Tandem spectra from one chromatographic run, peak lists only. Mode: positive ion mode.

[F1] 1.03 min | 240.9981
m/z|intensidade
162.972|100.0
180.982|15.2
175.979|10.4
163.979|9.6
96.056|9.0
163.017|8.7
55.971|8.2
118.973|7.1
164.969|6.8
165.968|6.5
134.973|6.2
182.975|6.2
160.973|5.7
156.890|5.6
179.969|5.6
124.995|5.4
135.953|5.4

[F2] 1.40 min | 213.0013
m/z|intensidade
137.000|100.0
146.005|67.7
176.007|23.2
97.993|19.5
106.999|14.4
116.004|12.0
138.000|9.0
147.002|7.5
135.053|6.2
101.002|5.4
177.004|4.6
105.980|4.1
149.000|3.8
134.985|3.7
156.031|3.6
181.052|3.4
140.012|3.4
116.999|3.3
163.055|3.3
169.950|3.3
170.985|3.1
125.983|3.1

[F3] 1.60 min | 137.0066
m/z|intensidade
97.993|100.0
106.999|68.1
116.003|63.1
124.007|8.4
110.008|8.1
90.977|8.0
98.989|8.0
118.918|7.8
115.980|7.4
134.920|7.4
129.015|7.1
107.993|6.7
99.990|6.6
71.921|6.3
105.978|6.3
108.991|6.2
120.043|6.2
119.971|5.7
116.945|5.0
117.939|5.0
100.981|4.9

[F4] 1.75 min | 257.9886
m/z|intensidade
178.945|100.0
134.954|15.2
179.961|14.9
180.943|12.2
196.955|8.0
219.099|6.8
101.941|6.7
55.959|6.4
163.149|6.0
187.098|6.0
183.092|5.8
187.131|5.6
256.181|5.5
256.263|5.4
181.964|5.3
123.113|5.2
176.957|5.2
109.098|5.1
159.037|5.0
181.009|4.9
191.171|4.9
211.209|4.9

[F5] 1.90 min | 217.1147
m/z|intensidade
137.000|100.0
146.006|41.9
138.000|24.9
176.008|22.4
106.999|22.0
140.996|20.7
178.944|19.3
147.005|18.9
97.994|18.3
134.955|14.1
177.009|12.4
116.006|11.3
140.006|9.6
138.996|8.4
215.094|7.6
152.094|6.8
215.125|6.7
92.978|6.1
144.066|6.0
98.993|5.6
53.068|5.5
98.979|5.5

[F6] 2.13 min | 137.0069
m/z|intensidade
97.993|100.0
106.998|65.6
116.003|47.7
98.056|12.2
89.976|7.3
110.992|6.9
118.002|6.8
99.096|6.2
119.930|6.0
102.009|5.9
115.008|5.9
97.958|5.8
107.993|5.8
123.994|5.8
90.006|5.7
134.987|5.6
90.981|5.4
121.039|5.3
98.091|5.2
99.985|5.2
98.979|5.1
117.003|5.1

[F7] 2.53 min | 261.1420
m/z|intensidade
178.941|100.0
219.097|56.8
219.945|54.0
203.988|50.0
244.974|43.2
165.978|33.5
184.066|33.0
221.945|33.0
181.074|32.4
182.947|31.8
184.957|31.8
212.959|30.7
165.056|30.1
186.953|30.1
237.957|30.1
136.955|29.5
180.943|29.5
242.976|29.0
179.107|26.7
180.971|26.7
144.986|26.1
209.978|26.1

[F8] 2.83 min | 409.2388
m/z|intensidade
277.140|100.0
407.202|46.0
291.118|34.0
133.061|33.2
278.143|32.8
361.205|27.2
329.191|26.0
115.050|22.4
151.042|22.0
392.129|22.0
97.026|21.2
359.121|20.8
361.180|20.8
209.073|20.4
209.108|20.4
136.064|19.6
294.098|19.6
107.078|18.8
153.050|18.8
238.083|18.8
260.017|18.8
273.110|18.8

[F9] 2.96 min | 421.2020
m/z|intensidade
289.105|100.0
389.153|59.1
419.206|25.9
419.237|25.3
419.167|18.9
387.177|17.8
418.230|15.7
193.080|15.4
234.087|12.0
291.157|12.0
371.145|11.5
235.090|10.5
290.107|10.4
259.126|10.3
341.180|10.3
273.144|9.7
403.179|9.5
365.198|9.2
136.011|9.1
317.136|9.1
343.149|8.9
149.097|8.5

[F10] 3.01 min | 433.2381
m/z|intensidade
431.201|100.0
431.233|94.2
319.153|75.5
261.147|59.3
401.188|55.5
412.284|54.8
205.115|52.2
316.127|51.6
315.158|48.4
355.135|45.8
303.074|41.3
415.212|41.3
175.053|40.6
253.141|39.3
304.993|37.4
161.058|36.8
263.092|36.8
301.099|36.8
355.660|36.8
430.205|36.8
126.065|36.1
153.094|36.1

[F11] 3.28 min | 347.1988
m/z|intensidade
253.108|100.0
269.126|68.5
255.108|35.2
233.120|31.1
270.139|30.7
207.101|30.4
319.190|27.4
267.098|27.0
159.076|24.5
169.049|23.3
175.071|22.6
161.099|21.9
205.078|21.5
250.095|21.5
323.110|21.5
261.078|21.1
308.294|21.1
113.054|20.7
268.204|20.7
107.087|20.4
274.984|20.0
281.996|20.0

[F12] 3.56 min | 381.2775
m/z|intensidade
303.156|100.0
379.244|60.1
306.175|25.4
261.082|20.7
305.176|19.7
137.062|18.1
368.151|17.9
307.187|16.8
223.076|16.1
330.034|15.8
363.207|15.3
143.066|15.0
327.670|15.0
340.137|14.8
229.110|14.5
293.147|14.5
263.118|14.3
146.101|14.0
244.135|14.0
317.199|13.5
120.098|13.2
144.104|13.2

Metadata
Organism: Cyanobacteria
Mass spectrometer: maXis
Preparation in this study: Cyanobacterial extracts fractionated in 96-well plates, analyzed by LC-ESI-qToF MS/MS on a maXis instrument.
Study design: A library of chromatographic fractions from cyanobacteria collections was profiled by LC-MS/MS for molecular networking and natural product discovery. Runs are plate-well fractions plus DMSO and solvent blanks; no treatment comparison is designed.
Sample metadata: method: LC-ESI-qToF MS/MS, maXis
Study: Cyanobacteria
